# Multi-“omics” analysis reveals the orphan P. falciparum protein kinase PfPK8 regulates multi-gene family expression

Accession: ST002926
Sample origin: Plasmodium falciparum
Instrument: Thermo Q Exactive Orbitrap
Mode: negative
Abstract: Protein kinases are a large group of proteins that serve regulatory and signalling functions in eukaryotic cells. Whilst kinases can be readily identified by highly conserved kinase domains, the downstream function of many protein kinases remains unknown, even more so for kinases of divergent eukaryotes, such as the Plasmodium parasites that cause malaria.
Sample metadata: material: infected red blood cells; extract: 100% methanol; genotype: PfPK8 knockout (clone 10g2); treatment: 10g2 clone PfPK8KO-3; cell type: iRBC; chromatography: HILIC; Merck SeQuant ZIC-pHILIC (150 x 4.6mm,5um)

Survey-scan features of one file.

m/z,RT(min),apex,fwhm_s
831.504,6.96,6.6e4,14
214.164,6.96,5.3e4,11
860.538,6.97,1.9e5,77
112.999,6.97,7.4e4,11
807.502,6.99,5.4e4,26
730.539,7.02,4.4e5,106
913.576,7.02,6.8e4,9
877.580,7.02,6.0e4,8
112.993,7.03,1.9e5,22
703.511,7.03,1.0e5,46
732.548,7.03,7.0e4,46
114.990,7.05,5.1e4,7
354.052,7.08,7.9e4,16
88.040,7.08,5.7e4,25
813.548,7.09,1.8e5,82
690.506,7.09,1.7e5,71
108.996,7.09,5.7e4,13
704.520,7.09,5.6e4,11
227.226,7.11,5.4e4,14
839.563,7.14,9.0e4,55
129.019,7.17,6.8e4,8
746.562,7.22,4.0e5,90
809.516,7.24,1.3e5,72
87.394,7.24,7.9e4,16
120.067,7.25,5.6e4,16
112.994,7.27,2.2e5,9
866.574,7.27,1.5e5,74
1039.793,7.27,5.2e4,6
227.226,7.29,6.8e4,14
788.699,7.29,5.8e4,9
716.658,7.29,5.7e4,40
353.049,7.32,3.2e5,9
528.268,7.32,8.4e4,8
837.544,7.33,3.8e5,83
849.538,7.33,2.5e5,48
90.061,7.33,5.1e4,14
812.543,7.35,4.2e5,82
719.534,7.35,1.1e5,95
193.123,7.35,5.1e4,5
418.271,7.36,6.5e4,10
404.761,7.38,2.4e5,74
112.999,7.38,5.6e4,6
112.993,7.39,2.4e5,20
255.261,7.39,7.0e4,15
416.761,7.41,1.1e5,8
403.753,7.41,6.2e4,6
95.954,7.43,2.3e5,74
731.543,7.43,2.0e5,101
850.545,7.43,1.3e5,56
87.618,7.44,2.7e5,66
96.066,7.44,1.2e5,72
92.840,7.44,8.2e4,70
87.615,7.44,8.1e4,61
95.951,7.44,6.5e4,57
831.505,7.44,6.0e4,11
726.505,7.44,5.9e4,8
90.061,7.44,5.3e4,11
108.996,7.44,5.1e4,11
112.978,7.46,2.0e5,29
164.072,7.46,7.8e4,9
255.243,7.46,5.4e4,6
391.753,7.47,1.2e5,37
315.058,7.49,5.7e4,8
387.263,7.49,5.7e4,17
393.263,7.51,2.4e5,43
400.253,7.51,1.1e5,37
674.485,7.51,1.1e5,65
200.174,7.51,7.8e4,35
418.776,7.51,7.6e4,14
178.051,7.51,5.2e4,16
294.180,7.52,1.7e5,57
814.554,7.52,9.7e4,44
803.563,7.52,6.0e4,11
395.273,7.54,6.4e4,16
158.127,7.54,6.2e4,16
299.259,7.54,5.1e4,6
776.549,7.55,7.2e4,31
95.951,7.55,6.4e4,15
379.753,7.57,3.0e5,60
87.730,7.57,1.2e5,65
325.184,7.57,1.1e5,38
87.008,7.57,8.1e4,26
889.576,7.57,5.2e4,10
392.761,7.59,4.8e5,38
297.244,7.59,9.5e4,25
236.105,7.59,8.4e4,13
253.217,7.59,6.5e4,14
399.250,7.60,5.0e5,69
171.139,7.60,3.0e5,74
257.239,7.60,7.4e4,27
701.512,7.62,1.4e5,156
691.511,7.62,7.2e4,59
297.153,7.62,5.1e4,12
248.080,7.63,1.8e5,23
417.768,7.63,1.4e5,41
311.169,7.63,1.3e5,51
728.520,7.63,6.5e4,15
380.757,7.63,5.8e4,15
400.776,7.63,5.7e4,8
700.528,7.63,5.3e4,10
